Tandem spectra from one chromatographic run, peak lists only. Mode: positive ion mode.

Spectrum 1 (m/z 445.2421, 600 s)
101.069:7 119.086:8 163.141:9 268.179:5 273.164:6 329.189:5 341.190:7 399.241:12 442.738:7 443.218:5 443.290:20 443.332:33 445.237:100

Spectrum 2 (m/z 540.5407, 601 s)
252.262:17 256.263:20 266.288:18 270.272:42 281.303:12 282.279:29 283.281:26 284.292:25 432.087:12 522.527:39 523.533:26 537.537:14 538.427:12 540.539:100

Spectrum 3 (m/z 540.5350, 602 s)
229.079:9 254.281:12 256.263:13 270.277:23 281.290:10 282.279:45 283.283:9 284.294:15 299.312:11 480.358:8 522.521:63 523.529:10 537.253:10 540.534:100

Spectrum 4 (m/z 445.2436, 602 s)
133.101:5 170.054:5 171.014:6 193.091:6 203.101:5 265.231:6 279.007:4 399.228:6 404.980:6 442.358:5 443.206:4 443.295:19 443.331:26 445.240:100

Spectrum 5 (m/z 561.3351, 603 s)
109.099:7 124.085:7 243.119:7 245.229:7 262.256:16 282.277:48 283.287:7 310.309:9 515.316:9 517.337:8 558.493:9 559.384:100 559.481:18 559.513:12

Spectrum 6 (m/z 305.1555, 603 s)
303.158:8 305.155:100

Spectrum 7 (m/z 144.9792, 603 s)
121.908:3 121.966:100 131.963:18 144.980:28

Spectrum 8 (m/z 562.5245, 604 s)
181.159:18 264.268:24 265.245:15 282.280:74 284.294:28 473.272:15 515.312:21 546.515:20 547.332:16 559.374:100 559.467:22 559.518:80 560.387:75 560.515:25

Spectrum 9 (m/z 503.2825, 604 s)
123.114:9 219.110:6 241.103:7 399.234:8 414.376:6 457.282:11 458.281:13 460.672:6 482.435:6 489.319:10 501.305:13 501.345:27 501.382:12 503.278:100

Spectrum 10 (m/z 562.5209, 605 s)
239.243:12 282.278:84 283.280:20 300.288:12 310.314:26 459.366:13 469.308:12 515.311:57 542.411:22 548.546:14 559.377:100 559.520:32 560.387:69 560.533:18

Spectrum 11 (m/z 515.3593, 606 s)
147.048:5 176.959:4 215.169:6 278.767:7 345.202:5 469.312:7 470.801:4 471.467:6 471.779:4 473.274:5 474.281:9 512.504:12 513.439:4 515.357:100

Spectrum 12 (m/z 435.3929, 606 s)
80.973:2 85.099:2 98.983:100 99.076:3 116.991:6 151.144:2 236.101:2 267.170:13 268.172:2 270.312:2 285.172:2 377.216:3 393.159:3 433.276:2

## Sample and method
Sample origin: Homo sapiens
Mass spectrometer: maXis impact HD
Preparation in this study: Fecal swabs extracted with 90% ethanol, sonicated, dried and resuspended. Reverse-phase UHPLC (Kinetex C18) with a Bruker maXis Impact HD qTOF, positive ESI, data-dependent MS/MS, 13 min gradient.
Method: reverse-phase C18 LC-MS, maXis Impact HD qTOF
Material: stool (fecal swab)
Extract: 90% ethanol-water
Title: American Gut Phase 1 - Metabolomics
Keywords: human, stool, fecal, metabolome
Accession: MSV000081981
